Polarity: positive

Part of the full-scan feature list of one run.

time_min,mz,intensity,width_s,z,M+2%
17.15,670.609,4.6e1,5,-,-
17.15,696.648,4.5e1,7,-,-
17.15,643.597,3.9e1,5,-,-
17.15,613.532,3.1e1,5,-,-
17.15,519.464,2.5e1,5,-,-
17.15,112.091,2.2e1,4,-,-
17.16,535.490,4.3e1,7,-,-
17.16,673.628,3.9e1,9,-,-
17.16,710.640,3.3e1,4,-,-
17.16,406.327,3.0e1,6,-,-
17.16,441.317,2.9e1,5,-,-
17.16,733.587,2.2e1,4,-,-
17.16,543.542,1.5e1,2,-,-
17.17,623.621,5.1e1,4,-,-
17.17,659.610,4.3e1,10,-,-
17.17,708.698,4.0e1,6,-,-
17.17,539.529,3.8e1,15,-,-
17.17,129.989,3.7e1,11,-,-
17.17,102.126,3.5e1,7,-,-
17.17,712.673,3.0e1,6,-,-
17.17,102.092,2.7e1,10,-,-
17.17,707.721,2.5e1,5,-,-
17.17,424.363,2.2e1,3,-,-
17.17,722.738,2.2e1,8,-,-
17.18,526.525,4.2e1,4,-,-
17.18,599.518,3.4e1,4,-,-
17.18,511.493,2.8e1,10,-,-
17.18,265.964,2.0e1,7,-,-
17.18,591.552,5.6e1,6,-,-
17.18,647.615,5.0e1,5,-,-
17.18,645.597,4.5e1,8,-,-
17.18,560.513,4.4e1,9,-,-
17.18,597.602,4.1e1,5,-,-
17.18,410.359,1.8e1,6,-,-
17.18,493.451,1.8e1,4,-,-
17.18,158.968,1.6e1,4,-,-
17.19,357.263,4.9e1,12,-,-
17.19,654.616,4.8e1,5,-,-
17.19,385.291,3.9e1,4,-,-
17.19,665.657,3.8e1,4,-,-
17.19,273.169,3.3e1,12,-,-
17.20,575.520,5.2e1,6,-,-
17.20,666.680,5.0e1,4,-,-
17.20,689.663,3.1e1,6,-,-
17.20,341.263,2.3e1,5,-,-
17.20,124.087,1.6e1,12,-,-
17.21,577.538,5.6e1,8,-,-
17.21,676.672,5.5e1,4,-,-
17.21,368.393,5.1e1,4,-,-
17.21,686.642,4.6e1,6,-,-
17.21,443.334,4.3e1,13,-,-
17.21,102.129,3.8e1,42,-,-
17.21,547.498,3.4e1,5,-,-
17.21,584.605,2.6e1,7,-,-
17.21,726.676,2.5e1,5,-,-
17.21,112.086,2.2e1,7,-,-
17.21,577.388,1.8e1,6,-,-
17.22,563.525,5.0e1,5,-,-
17.22,720.696,4.3e1,6,-,-
17.22,401.287,3.8e1,5,-,-
17.22,586.534,3.6e1,5,-,-
17.22,420.332,2.5e1,4,-,-
17.22,583.483,1.4e1,5,-,-
17.23,548.512,5.3e1,12,-,-
17.23,628.581,5.1e1,4,-,-
17.23,526.533,4.0e1,5,-,-
17.23,526.410,2.6e1,3,-,-
17.23,517.441,2.1e1,4,-,-
17.23,603.556,5.1e1,4,-,-
17.23,635.614,4.7e1,8,-,-
17.23,561.508,4.0e1,5,-,-
17.23,677.672,3.4e1,4,-,-
17.23,217.109,3.4e1,8,-,-
17.23,512.501,3.0e1,4,-,-
17.23,505.432,2.2e1,6,-,-
17.23,479.429,1.6e1,4,-,-
17.24,413.266,3.9e1,7,-,-
17.24,600.543,3.7e1,2,-,-
17.24,331.201,1.5e1,5,-,-
17.25,662.657,5.8e1,4,-,-
17.25,591.543,5.7e1,4,-,-
17.25,614.527,5.7e1,7,-,-
17.25,704.690,5.1e1,3,-,-
17.25,540.547,4.7e1,3,-,-
17.25,559.491,2.9e1,6,-,-
17.25,555.551,2.6e1,7,-,-
17.25,129.990,2.5e1,7,-,-
17.25,493.432,1.5e1,3,-,-
17.26,537.510,3.7e1,12,-,-
17.26,529.434,2.5e1,5,-,-
17.26,380.338,2.0e1,3,-,-
17.26,261.137,1.6e1,5,-,-
17.27,553.546,3.9e1,2,-,-
17.27,102.126,2.8e1,5,-,-
17.27,533.476,2.6e1,4,-,-
17.27,709.739,1.8e1,7,-,-
17.28,565.547,4.9e1,6,-,-
17.28,487.362,4.5e1,17,-,-
17.28,569.569,4.4e1,4,-,-
17.28,643.594,3.4e1,7,-,-
17.28,265.966,2.2e1,4,-,-
17.28,609.591,5.2e1,5,-,-
17.28,623.626,5.0e1,4,-,-
17.28,706.709,4.1e1,3,-,-
17.28,146.978,3.6e1,4,-,-
17.28,667.690,3.2e1,4,-,-
17.28,707.479,2.2e1,7,-,-
17.29,593.565,5.1e1,7,-,-
17.29,749.529,4.7e1,8,-,-
17.29,688.647,4.5e1,3,-,-
17.29,549.513,4.3e1,6,-,-
17.29,733.523,4.1e1,5,-,-
17.29,146.985,4.1e1,7,-,-
17.29,547.486,3.8e1,4,-,-
17.29,721.485,3.7e1,4,-,-
17.29,722.510,3.1e1,9,-,-
17.29,706.495,2.9e1,5,-,-
17.30,767.555,4.1e1,5,-,-
17.30,445.317,3.6e1,10,-,-
17.30,774.551,2.9e1,5,-,-
17.30,112.087,2.0e1,3,-,-
17.31,579.555,5.6e1,8,-,-
17.31,844.633,5.0e1,5,1,-
17.31,441.297,3.9e1,5,-,-
17.31,498.494,3.0e1,10,-,-
17.31,731.495,2.6e1,5,-,-
17.31,265.961,2.6e1,5,-,-
17.31,521.484,2.0e1,3,-,-
17.31,555.442,1.5e1,5,-,-
17.32,714.680,3.5e1,12,-,-
17.32,557.465,2.7e1,6,-,-
17.33,675.636,4.6e1,5,-,-
17.33,535.493,4.2e1,7,-,-
17.33,313.237,2.8e1,5,-,-
17.33,406.321,2.7e1,5,-,-
17.33,523.506,2.4e1,5,-,-
17.34,619.577,5.7e1,3,-,-
17.34,642.574,4.4e1,9,-,-
17.34,671.626,3.0e1,3,-,-
17.34,637.648,2.9e1,4,-,-
17.34,678.681,5.4e1,7,1,-
17.34,631.579,5.3e1,3,-,-
17.34,399.307,5.2e1,8,-,-
17.34,548.516,4.4e1,3,-,-
17.34,341.282,1.6e1,5,-,-
17.35,522.488,4.9e1,5,-,-
17.35,586.513,4.6e1,8,-,-
17.35,549.501,3.7e1,3,-,-
17.35,696.665,3.5e1,5,-,-
17.35,735.563,1.5e1,5,-,-
17.36,688.659,5.1e1,4,-,-
17.36,421.335,3.1e1,7,-,-
17.36,597.608,3.1e1,5,-,-
17.36,715.649,2.7e1,4,-,-
17.36,226.952,1.8e1,5,-,-
17.36,493.435,1.7e1,3,-,-
17.37,635.625,5.2e1,4,-,-
17.37,577.544,4.9e1,12,-,-
17.37,682.651,4.4e1,7,-,-
17.37,720.713,4.2e1,4,-,-
17.37,659.613,3.8e1,4,-,-
17.37,217.106,3.3e1,10,-,-
17.37,331.209,1.6e1,7,-,-
17.38,581.566,5.6e1,6,-,-
17.38,536.508,5.5e1,4,-,-
17.38,146.981,3.8e1,5,-,-
17.38,560.510,3.7e1,3,-,-
17.38,571.495,3.5e1,9,-,-
17.38,740.649,2.2e1,3,-,-
17.38,436.378,1.9e1,5,-,-
17.38,725.661,1.7e1,3,-,-
17.39,602.553,5.5e1,2,-,-
17.39,563.516,5.2e1,14,-,-
17.39,575.524,4.8e1,9,-,-
17.39,445.320,3.3e1,7,-,-
17.39,514.527,2.3e1,3,-,-
17.39,573.504,4.3e1,15,-,-
17.39,726.656,3.7e1,6,-,-
17.39,492.446,3.2e1,4,-,-
17.39,519.467,2.8e1,4,-,-
17.39,570.445,2.2e1,4,-,-
17.39,129.986,2.1e1,7,-,-
17.39,466.435,1.8e1,4,-,-
17.40,549.512,4.3e1,3,-,-
17.40,547.490,3.8e1,10,-,-
17.40,533.371,2.2e1,5,-,-
17.41,577.539,5.7e1,5,-,-
17.41,617.575,5.2e1,4,-,-
17.41,565.538,5.1e1,7,-,-
17.41,539.533,4.0e1,7,-,-
17.42,357.259,3.8e1,8,-,-
17.42,561.516,3.6e1,6,-,-
17.42,523.487,3.6e1,4,-,-
17.42,399.308,3.1e1,2,-,-
17.42,531.447,2.7e1,11,-,-
17.42,557.456,2.1e1,5,-,-
17.42,158.969,1.9e1,10,-,-
17.42,469.429,1.8e1,4,-,-
17.43,643.580,4.6e1,6,-,-
17.43,534.491,4.2e1,7,-,-
